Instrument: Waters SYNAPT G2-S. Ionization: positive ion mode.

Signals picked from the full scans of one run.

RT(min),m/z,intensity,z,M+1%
1.13,332.076,5.0e3,-,-
1.13,228.085,4.6e3,-,-
1.13,188.091,4.6e3,-,-
1.13,347.093,3.6e3,-,-
1.13,206.102,3.1e3,-,-
1.13,302.133,2.7e3,-,-
1.13,413.102,2.2e3,-,-
1.13,167.032,2.2e3,-,-
1.13,286.088,2.0e3,-,-
1.13,230.046,1.5e3,-,-
1.21,267.095,4.8e3,-,-
1.21,177.065,3.0e3,-,-
1.21,197.128,2.5e3,-,-
1.27,354.076,5.8e3,-,-
1.27,115.087,5.8e3,-,-
1.27,230.113,5.4e3,-,-
1.27,302.066,4.9e3,-,-
1.27,287.122,2.2e3,-,-
1.27,142.049,2.1e3,-,-
1.36,229.065,3.7e3,-,-
1.36,353.084,3.1e3,-,-
1.36,218.101,2.2e3,-,-
1.36,218.047,1.8e3,-,-
1.36,313.052,1.6e3,-,-
1.42,256.079,6.3e3,-,-
1.42,333.113,5.7e3,-,-
1.42,273.093,5.4e3,-,-
1.42,357.175,4.8e3,-,-
1.42,212.128,4.5e3,-,-
1.42,272.123,4.3e3,-,-
1.42,111.043,2.6e3,-,-
1.42,266.087,1.7e3,-,-
1.50,393.136,5.3e3,-,-
1.50,342.117,5.3e3,-,-
1.56,182.118,6.3e3,-,-
1.56,126.022,2.0e3,-,-
1.62,313.149,6.1e3,-,-
1.62,397.109,5.1e3,-,-
1.62,129.102,4.9e3,-,-
1.62,286.176,4.4e3,-,-
1.62,279.094,3.2e3,-,-
1.70,240.134,3.6e3,-,-
1.77,288.144,3.4e3,-,-
1.85,323.122,5.6e3,-,-
1.85,332.170,4.7e3,-,-
1.85,326.170,4.2e3,-,-
1.92,214.107,6.1e3,-,-
1.92,320.158,4.7e3,-,-
1.92,257.149,4.5e3,-,-
1.92,163.086,4.1e3,-,-
2.00,222.112,5.3e3,-,-
2.07,151.075,6.2e3,-,-
2.07,321.142,5.9e3,-,-
2.07,218.080,5.8e3,-,-
2.07,171.114,5.3e3,-,-
2.07,339.154,4.8e3,-,-
2.07,223.108,4.7e3,-,-
2.13,168.102,4.9e3,-,-
2.21,245.128,6.0e3,-,-
2.21,163.075,4.5e3,-,-
2.36,278.101,5.2e3,-,-
2.36,395.129,4.3e3,-,-
2.36,161.096,3.8e3,-,-
2.43,441.149,6.2e3,-,-
2.43,284.147,5.3e3,-,-
2.43,253.104,4.9e3,-,-
2.51,353.156,4.7e3,-,-
2.51,177.091,4.5e3,-,-
2.51,323.109,3.7e3,-,-
2.57,443.188,6.1e3,-,-
2.57,128.062,5.6e3,-,-
2.57,254.138,5.5e3,-,-
2.57,135.117,4.6e3,-,-
2.57,325.124,3.8e3,-,-
2.64,431.187,5.6e3,-,-
2.64,381.187,3.8e3,-,-
2.64,341.156,3.2e3,-,-
2.72,330.227,4.2e3,-,-
2.72,155.106,3.7e3,-,-
2.78,193.122,6.1e3,-,-
2.78,429.172,6.0e3,-,-
2.78,123.081,5.6e3,-,-
2.78,383.129,5.4e3,-,-
2.78,159.117,4.2e3,-,-
2.78,221.078,4.1e3,-,-
2.78,245.080,2.9e3,-,-
2.87,189.091,4.3e3,-,-
2.87,277.104,3.4e3,-,-
2.87,229.120,3.2e3,-,-
2.93,159.081,6.0e3,-,-
2.93,281.136,5.8e3,-,-
2.93,107.086,5.7e3,-,-
2.93,129.069,5.5e3,-,-
2.93,370.129,3.5e3,-,-
3.01,181.122,5.2e3,-,-
3.01,205.122,4.7e3,-,-
3.01,323.146,4.2e3,-,-
3.01,379.169,3.2e3,-,-
3.01,383.201,1.9e3,-,-
3.08,339.177,6.0e3,-,-
